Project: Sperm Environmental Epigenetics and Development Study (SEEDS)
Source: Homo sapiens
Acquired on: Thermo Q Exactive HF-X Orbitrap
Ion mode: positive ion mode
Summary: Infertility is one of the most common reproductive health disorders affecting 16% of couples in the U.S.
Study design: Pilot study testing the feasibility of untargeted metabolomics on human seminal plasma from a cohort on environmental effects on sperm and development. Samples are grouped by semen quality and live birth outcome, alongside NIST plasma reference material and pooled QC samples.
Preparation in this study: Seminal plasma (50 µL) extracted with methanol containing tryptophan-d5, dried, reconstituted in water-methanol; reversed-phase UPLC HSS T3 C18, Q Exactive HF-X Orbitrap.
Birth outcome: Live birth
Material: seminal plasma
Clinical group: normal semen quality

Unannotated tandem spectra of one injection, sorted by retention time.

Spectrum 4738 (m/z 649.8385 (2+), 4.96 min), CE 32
110.0717 21
129.1024 195
139.0865 13
141.1023 13
148.0602 9
157.0975 16
162.4449 10
162.4765 9
166.0976 13
168.1132 8
185.0923 30
198.1239 11
209.0798 8
214.1195 9
216.1351 11
222.1250 22
235.0928 30
240.1354 25
268.1512 17
279.1465 12
314.1371 8
332.1453 81
354.1831 8
423.2021 10
445.2329 15
470.2740 15
530.2673 19
569.3091 15
576.3071 17
585.3168 15
640.8364 80
641.3333 51
649.8394 999
730.3701 44
731.3632 9
967.5364 13

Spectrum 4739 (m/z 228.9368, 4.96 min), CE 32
70.0652 70
86.0965 459
116.0707 999

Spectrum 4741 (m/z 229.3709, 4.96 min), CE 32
70.0653 78
86.0965 459
116.0707 999

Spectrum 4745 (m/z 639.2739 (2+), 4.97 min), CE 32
101.0704 64
110.0717 144
129.0670 114
129.1015 171
130.0668 34
130.0861 41
133.0609 214
147.0760 52
147.1130 68
159.0906 44
198.0863 53
218.1492 134
244.0906 193
302.0336 63
303.0379 65
329.0221 999
330.0260 79
333.1777 97
347.0305 142
359.1203 74
390.0279 104
391.0328 342
496.0596 45
497.0760 846
498.0763 47
515.0815 62
518.2578 74
574.2390 38
603.1176 550
605.2900 144
621.1143 57
630.7603 39
791.3727 93
919.4138 37
1034.4412 75
1035.4508 38

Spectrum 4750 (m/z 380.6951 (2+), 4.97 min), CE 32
70.0290 210
70.0655 314
72.0808 976
84.0445 208
84.0811 267
101.0718 122
107.0497 142
110.0717 124
118.0865 143
129.1026 942
145.0618 171
173.0558 176
175.0721 123
201.1240 153
225.0203 137
226.1186 269
238.0389 127
239.1510 170
240.1349 164
248.0214 152
257.0339 133
279.6673 446
305.0443 246
313.0497 223
320.0383 124
331.0592 501
335.0794 145
345.0686 281
349.0735 999
355.1589 128
361.1998 153
363.0773 170
366.0449 165
367.0649 255
461.2714 116
558.3290 112

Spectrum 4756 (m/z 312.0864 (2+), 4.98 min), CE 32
84.0443 215
107.0498 62
119.0503 52
136.0759 999
137.0793 42
153.0656 49
165.0546 335
170.0121 60
182.0813 797
183.0842 54
188.0237 54
192.0347 47
202.0863 78
207.0097 58
220.0267 106
225.0175 256
238.0380 300
238.9984 84
243.0284 108
247.1078 832
247.1653 47
248.1140 77
256.0493 91
257.0082 168
275.0213 85
275.0993 57
287.0707 100
293.1135 804
293.1891 51
294.1215 130
303.0655 144
331.0604 720
332.0623 93
349.0704 819
350.0750 74
367.0805 181

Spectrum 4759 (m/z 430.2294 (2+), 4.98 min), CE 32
70.0652 45
72.0809 999
73.0844 26
84.0449 25
102.0550 34
112.0872 37
115.0865 45
171.1493 728
171.1830 21
172.1516 50
183.1129 81
199.1446 253
201.1232 95
211.1092 26
229.1177 52
239.1510 48
241.1308 44
259.0928 37
287.1351 20
380.6968 22
385.2194 27
416.1793 54
433.2049 34
532.2731 180
533.2756 32
643.3016 40
661.3149 425
662.3184 100
760.3878 59

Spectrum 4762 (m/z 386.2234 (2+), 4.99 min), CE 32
71.7924 56
84.0807 296
85.0347 50
86.0964 114
88.0387 57
110.0716 674
127.5302 48
129.1026 187
130.0854 76
147.1120 79
156.0771 81
185.0949 57
258.1001 130
266.1618 59
275.1245 207
284.1743 84
297.1867 115
315.1956 138
320.8376 62
333.2015 61
368.2125 108
368.7123 69
377.2205 468
377.7184 233
386.2236 999
421.2274 167
442.2775 54

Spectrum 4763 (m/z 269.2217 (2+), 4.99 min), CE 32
58.0657 130
69.0924 85
81.0700 999
82.0723 116
84.0808 406
98.0965 187
99.0805 706
112.1123 681
119.0494 89
129.1389 172
136.0764 111
165.0562 120
172.1814 110
182.0836 219
202.6661 253
209.0789 223
210.0841 540
211.1806 270
223.1102 110
251.2024 112
251.7027 200
260.2080 153
260.7092 410
269.2201 906
293.2256 223
421.3521 227

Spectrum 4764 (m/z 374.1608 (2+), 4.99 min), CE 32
84.0448 175
86.0964 48
88.0390 36
130.0497 135
148.0605 95
152.1068 105
170.5062 38
180.1026 41
185.0568 39
198.1129 999
230.0778 107
241.0826 86
351.3490 37
359.1235 47

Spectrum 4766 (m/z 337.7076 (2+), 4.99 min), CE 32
56.0497 145
72.0809 494
74.0602 625
84.0447 365
84.0807 362
86.0964 81
102.0546 214
129.1024 537
130.0868 317
140.0701 356
147.1131 654
159.0769 81
168.0649 184
171.1496 320
185.0918 166
199.1440 342
201.1233 173
203.1029 999
212.0166 295
213.0250 927
213.0871 104
218.8672 100
228.1708 82
229.1167 128
231.0972 588
246.1821 526
319.0668 291
328.1883 81
328.6959 97
330.1614 110
337.7044 168
345.2484 156
442.2689 75
444.3190 584
445.3181 140
573.3573 116

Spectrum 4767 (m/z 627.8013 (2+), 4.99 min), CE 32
101.0715 241
105.0661 86
105.2185 97
110.0714 999
124.1088 94
129.1027 564
156.0767 191
186.1277 216
187.1444 937
195.0888 147
215.1400 252
241.0794 105
338.1336 99
555.5901 497
555.9129 495
556.2485 197
556.5782 160
620.1036 116
627.7960 451
723.3605 161
723.6086 140
787.3091 132
832.8723 389
833.3734 485
833.8846 277
876.9188 115
1110.7568 98

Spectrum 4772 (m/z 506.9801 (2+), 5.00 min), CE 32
72.0811 149
74.0601 200
84.0446 386
84.0806 549
86.0968 840
101.0714 174
102.0550 136
110.0713 999
129.1028 519
130.0503 200
136.0762 158
147.0762 230
203.1020 125
231.0976 119
266.1232 121
486.9648 125

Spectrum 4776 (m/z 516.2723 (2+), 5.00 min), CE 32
72.0809 199
74.0600 242
84.0444 198
84.0808 271
86.0964 221
101.0706 177
102.0548 181
110.0713 199
129.1022 641
130.0500 141
140.0709 290
141.0666 75
147.0766 246
159.1126 240
168.0659 175
185.0916 172
187.1080 79
187.1448 161
203.1028 990
209.0925 158
215.1376 143
226.1188 317
231.0974 999
243.1407 233
275.1705 213
297.1523 130
360.1385 419
372.1834 89
389.2143 167
460.2498 384
473.2237 156
555.5864 207
559.3191 278
672.4004 171
801.4438 258
832.8643 98

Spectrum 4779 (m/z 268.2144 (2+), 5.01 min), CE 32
52.2724 30
58.0652 72
60.0445 227
66.3196 40
67.8333 30
72.0445 77
81.0700 148
84.0447 63
84.0809 218
86.0955 34
98.0968 109
99.0800 141
103.1230 39
107.0102 57
110.0962 41
112.1128 213
115.1232 55
119.5992 128
128.1130 176
129.1386 88
136.0770 261
165.0549 281
182.0812 780
200.0403 42
209.0785 999
210.1759 69
223.1081 249
224.0759 82
253.8818 48
259.7022 73
268.2139 125

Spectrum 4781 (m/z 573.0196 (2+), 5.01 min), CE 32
83.0606 83
84.0446 531
84.0810 220
86.0962 291
101.0720 151
102.0553 176
110.0715 999
129.1017 285
130.0505 290
147.0757 323
156.0768 116
173.1296 77
176.1175 65
201.1233 131
225.0997 181
235.0829 94
236.0663 91
253.0924 611
368.1220 226
396.2211 65
536.4942 79
558.0134 82
558.9742 165
562.0197 205
562.2601 257
562.5117 104
568.5411 77
568.7658 199
569.0171 81
569.2692 92
573.0170 929
691.3220 72
700.6676 149
703.3320 76
706.3350 86
706.6852 71

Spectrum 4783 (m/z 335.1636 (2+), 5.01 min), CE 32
52.8733 75
53.2920 85
60.0448 97
70.0654 277
72.0446 121
74.0603 262
86.0966 146
110.0711 999
116.0726 108
118.0506 340
130.0657 225
141.0670 151
160.0603 149
166.0620 158
173.1302 92
187.0730 175
187.1062 680
205.0844 284
220.5754 93
233.0787 98
251.1533 448
261.0634 221
282.1485 118
299.1997 158
306.1576 121
312.1135 200
317.2112 198
324.1673 227
338.1883 128
437.2515 133

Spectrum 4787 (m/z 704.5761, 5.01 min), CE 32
70.0653 593
84.0446 350
84.0809 742
110.0718 999
129.1017 505
302.7682 252

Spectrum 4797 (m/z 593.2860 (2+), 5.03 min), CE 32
83.0605 37
84.0444 230
84.0809 203
86.0965 361
101.0713 71
102.0549 43
110.0715 695
111.0744 39
129.1022 230
130.0482 59
147.0770 65
156.0764 53
195.0803 39
201.1233 73
225.0979 58
253.0933 99
357.6711 39
368.1206 45
421.7177 144
422.2194 44
462.2418 61
472.6974 49
479.2314 136
479.7235 59
528.2484 39
529.2370 52
536.7405 132
537.2496 63
577.2646 47
584.2829 140
584.7778 69
590.3334 76
593.2878 999
702.8193 56
705.3680 78
842.4267 36

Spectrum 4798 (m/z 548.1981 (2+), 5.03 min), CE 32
84.0449 183
84.0811 83
86.0972 85
102.0553 64
110.0716 705
129.1029 140
130.0512 65
138.0639 45
167.0818 76
173.0923 451
195.0785 97
199.1079 484
211.0658 44
213.0884 70
227.1028 706
241.0827 108
256.1127 42
274.1306 56
292.1361 105
304.1417 197
310.1506 140
315.1159 87
338.1320 162
410.1484 66
428.1600 999
428.2871 68
428.6613 363
457.1364 204
467.1784 66
548.2018 78
629.2174 759
630.2183 158
683.2231 70
740.2491 42
758.2629 42
855.3048 42

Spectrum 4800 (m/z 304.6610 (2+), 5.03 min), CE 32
51.9679 52
70.0653 150
86.0963 679
90.0549 154
110.0714 662
129.1038 55
132.1013 179
174.0139 421
176.0654 822
202.8742 77
218.8682 227
225.1172 302
239.1131 97
247.6450 63
259.1017 74
260.0863 116
288.0808 125
290.4617 64
295.6532 285
304.6618 999
308.9231 55
335.2748 63
340.1626 192
472.6698 59
477.2199 85

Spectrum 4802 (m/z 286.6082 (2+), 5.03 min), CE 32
69.0242 300
110.0712 569
121.8130 274
130.0656 863
159.0921 250
165.0039 585
165.0824 226
170.0612 251
186.0172 462
197.0930 999
206.0916 542
215.6114 268
220.8843 312
246.0874 430
253.0970 455
263.6044 652
302.7816 382
551.0788 272

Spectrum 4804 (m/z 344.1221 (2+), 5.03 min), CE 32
70.0656 278
72.0806 195
80.1038 114
84.0443 457
84.0807 185
85.0286 173
86.0963 209
88.0393 515
98.0965 742
102.0547 488
110.0581 177
110.0730 229
112.0872 156
113.9580 136
120.0831 102
128.0697 264
130.0495 235
141.1024 464
148.0609 246
156.0782 166
181.1333 323
201.1230 386
209.1295 541
211.1077 999
227.1374 589
229.1184 145
270.6447 183
279.6482 213
305.5967 156
315.8880 205
416.1842 128
433.2068 656

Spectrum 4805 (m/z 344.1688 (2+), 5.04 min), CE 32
56.9073 116
70.0652 287
72.0808 330
82.0649 184
84.0445 549
84.0808 182
85.0284 162
86.0960 149
88.0391 483
98.0969 633
102.0553 309
110.0598 353
110.0736 186
112.0876 180
128.0711 278
134.0449 143
141.1020 445
156.0764 159
159.0948 148
181.1330 193
201.1241 274
209.1282 452
211.1076 999
216.4785 135
227.1407 652
241.1306 121
253.0956 117
279.6461 257
280.1418 165
297.8748 158
298.1399 133
317.9780 123
332.9297 125
393.2260 160
416.1772 153
433.2052 594

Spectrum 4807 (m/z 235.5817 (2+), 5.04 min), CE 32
55.6054 182
70.0295 215
84.9600 302
86.0957 316
104.7173 194
120.0813 999
149.3270 253
179.1074 233
202.8978 248
207.0280 368
207.1149 471
220.9092 236
220.9831 358
221.9807 290
302.7873 270

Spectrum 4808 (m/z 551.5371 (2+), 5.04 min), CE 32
78.1632 75
84.0443 522
84.0806 380
86.0964 386
88.0396 91
101.0708 176
102.0552 161
110.0717 999
129.1032 415
130.0504 291
147.0775 272
156.0760 100
183.1132 113
201.1230 799
202.1300 73
393.6741 79
637.9960 107
686.0656 114
686.3394 139

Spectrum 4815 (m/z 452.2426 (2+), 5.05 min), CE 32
72.0810 156
74.0601 331
84.0444 204
84.0808 177
86.0964 158
101.0711 91
102.0548 185
129.1022 462
130.0865 92
140.0704 310
141.0669 63
147.1130 154
159.0766 61
168.0652 211
185.0914 136
197.1290 59
203.1026 999
204.1053 59
209.0918 79
213.0874 79
215.1389 186
226.1197 134
231.0975 699
243.1341 160
244.1298 90
259.0894 71
261.1555 228
332.1934 329
360.1426 140
431.2613 166
443.2378 59
446.8916 85
452.2384 101
544.3485 137
673.3881 413
674.3853 101

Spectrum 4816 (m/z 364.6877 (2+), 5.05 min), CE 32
70.0287 36
70.0652 999
71.0683 30
86.0963 70
87.0553 149
88.0396 116
112.0869 46
115.0865 24
184.0726 22
202.0804 22
209.1025 21
229.1547 209
230.0775 26
247.1128 26
255.1085 24
271.1507 26
276.6310 21
282.1162 27
290.6261 30
299.1429 21
309.1410 26
327.1432 34
341.6833 32
356.1727 26
369.1518 32
386.1789 95
438.1790 22
441.1812 42
455.2015 24
466.1683 62
472.2280 49
483.1929 97
499.2975 29
500.2202 241
501.2166 68
624.3030 26

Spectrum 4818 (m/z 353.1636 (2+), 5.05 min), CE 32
56.0498 192
63.6679 82
72.0810 250
74.0602 996
84.0445 459
86.0964 127
90.0547 387
110.0713 999
113.0686 91
136.0766 184
161.7406 84
166.0243 72
166.0599 206
197.8822 90
205.0827 259
209.1417 175
237.1309 394
273.1351 157
284.1027 221
299.6366 122
301.1296 629
308.6406 271
384.1688 153
400.1965 216
402.1764 186
441.2132 88
515.2236 169
604.2663 142

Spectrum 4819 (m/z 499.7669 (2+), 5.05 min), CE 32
70.0653 274
72.0808 63
84.0445 96
84.0808 166
86.0966 200
100.0758 31
102.0550 32
110.0715 139
112.0879 33
116.0708 999
117.0727 32
129.1024 356
129.1225 32
136.0760 57
145.0973 56
167.0812 40
184.1085 37
186.0881 64
222.1234 52
229.1544 96
240.1346 116
299.1717 31
386.1801 70
423.1996 32
428.2376 107
428.7368 44
433.2342 30
433.7226 71
441.2026 34
442.2369 122
472.2240 50
499.7663 299
585.2963 67
770.3664 41
883.4626 163
884.4568 50

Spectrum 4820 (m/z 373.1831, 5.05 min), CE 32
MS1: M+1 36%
70.0650 17
84.0814 20
100.9425 11
110.0717 32
116.0709 32
129.1021 18
198.1119 28
199.0571 14
302.7770 13
355.1786 31
373.1838 999

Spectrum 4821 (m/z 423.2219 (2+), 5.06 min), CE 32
70.0653 119
72.0810 999
74.7074 41
84.0444 136
84.0808 76
86.0957 57
110.0714 147
112.0866 55
129.0667 127
129.1021 107
156.0763 47
171.1492 734
172.1516 60
182.0806 67
183.0858 65
184.0875 53
187.1077 106
199.1446 179
200.0047 40
201.1221 95
239.1496 55
242.1041 68
242.4525 47
532.2676 259
647.3014 401
648.3167 120

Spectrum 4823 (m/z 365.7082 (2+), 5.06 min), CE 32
70.0287 40
70.0652 999
71.0687 165
72.0808 173
86.0960 60
87.0554 193
88.0393 130
110.0706 40
112.0866 55
115.0859 29
138.0550 38
171.1491 89
229.1565 155
230.0766 31
230.1579 71
267.0587 30
291.1272 29
325.1543 32
327.1492 39
335.1683 31
342.1845 57
386.1808 73
387.1802 65
403.2289 35
442.1936 42
456.1947 27
466.1646 35
467.1660 39
473.2322 47
483.1875 29
484.1976 107
500.2080 104
501.2210 222
502.2125 43
532.2701 61
615.3232 37

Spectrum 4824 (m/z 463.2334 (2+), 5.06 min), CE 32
69.1812 27
70.0654 125
72.0806 83
74.0603 131
84.0448 75
84.0807 152
86.0966 102
101.0715 33
102.0555 49
110.0719 140
117.9722 30
129.1032 115
130.0869 30
140.0720 79
147.1138 38
168.0659 50
185.0948 46
203.1025 164
231.0996 104
239.0921 27
241.0884 28
249.1362 36
302.8154 29
348.1696 35
360.1406 53
441.2220 34
445.1300 53
453.2410 34
454.7356 48
463.2365 999
550.2533 42
695.3787 73

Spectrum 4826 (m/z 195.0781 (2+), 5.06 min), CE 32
55.9346 60
71.9295 100
72.9371 87
73.9451 28
84.0446 247
84.9597 592
89.0598 45
89.9393 153
90.9477 120
104.9487 52
104.9643 42
105.9347 588
107.9506 82
116.9861 71
117.9350 126
118.9436 78
123.9456 188
125.0709 172
125.9612 74
130.9640 69
131.9497 83
134.9578 218
134.9961 63
135.9455 96
138.0653 74
148.9755 88
149.9611 999
153.0655 65
163.9769 157
167.0822 60
167.9722 305
176.9866 41
181.0713 52
181.9883 43
195.0784 383

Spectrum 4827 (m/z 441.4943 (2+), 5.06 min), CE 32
65.4682 89
70.0295 81
70.0653 135
84.0449 128
84.0808 330
86.0965 770
88.0390 99
101.0712 100
110.0714 999
112.0870 106
129.1027 410
136.0759 169
138.0676 82
138.9524 92
141.1032 98
156.0765 101
156.1025 100
159.0779 145
183.1133 98
201.1238 883
202.1271 131
232.5286 84
266.1604 123
327.1393 155
335.1671 142
412.5747 101
413.2053 117
435.9058 95
450.5887 110
474.5925 108
506.2758 124
506.6101 181
512.2865 596
512.6216 323
512.9579 126
550.3310 88

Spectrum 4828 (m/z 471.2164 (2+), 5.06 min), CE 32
70.0654 375
72.0809 140
74.0605 82
84.0446 195
84.0807 440
86.0964 437
99.0552 70
101.0712 84
102.0552 132
110.0713 613
111.0744 60
129.1024 228
130.0503 118
141.1020 68
145.0628 66
147.0759 128
159.0933 63
209.0978 124
240.1306 63
241.0806 82
256.1790 67
283.1248 63
340.6481 107
347.6577 71
348.1737 80
376.6418 86
398.6522 109
407.1693 152
440.1966 69
440.6876 125
449.2021 133
462.2132 165
462.7076 172
468.7496 89
471.2139 999
557.7359 64

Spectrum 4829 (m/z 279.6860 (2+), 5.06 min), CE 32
67.5942 54
72.0811 138
85.1646 63
86.0970 93
88.1384 54
90.0554 136
107.0503 68
110.0717 94
112.1136 70
124.1361 54
130.0667 75
131.0859 53
132.9580 61
141.4220 60
149.0231 523
161.0957 67
163.1142 67
183.1177 77
199.0881 83
206.1497 272
208.8846 58
215.5849 93
219.1386 130
221.0195 160
243.1372 67
248.9009 144
261.1490 159
279.6857 999
330.1624 59
447.5500 62

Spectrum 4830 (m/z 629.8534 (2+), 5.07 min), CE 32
101.0711 217
102.0547 241
110.0715 852
129.1023 999
130.0496 294
131.1180 296
136.0750 254
140.0700 131
147.0779 390
185.1665 150
195.0827 104
203.1026 266
209.0955 115
215.1392 151
216.1006 100
226.1175 141
231.0962 248
240.1371 200
241.0818 100
242.1499 184
259.0933 103
360.1418 138
625.7224 117
629.8459 493
721.3540 114
725.6069 517
725.8640 398
726.1133 184
743.6930 181
748.8715 199
753.0952 150
753.3615 305
753.6259 267
776.3809 170
776.7214 204
890.4474 161

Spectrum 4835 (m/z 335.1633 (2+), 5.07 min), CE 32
59.1471 175
63.8018 192
70.0650 474
72.0806 250
88.4145 180
110.0720 999
156.0758 479
176.1272 368
261.0573 304
299.2021 199
304.9418 233
317.2107 444
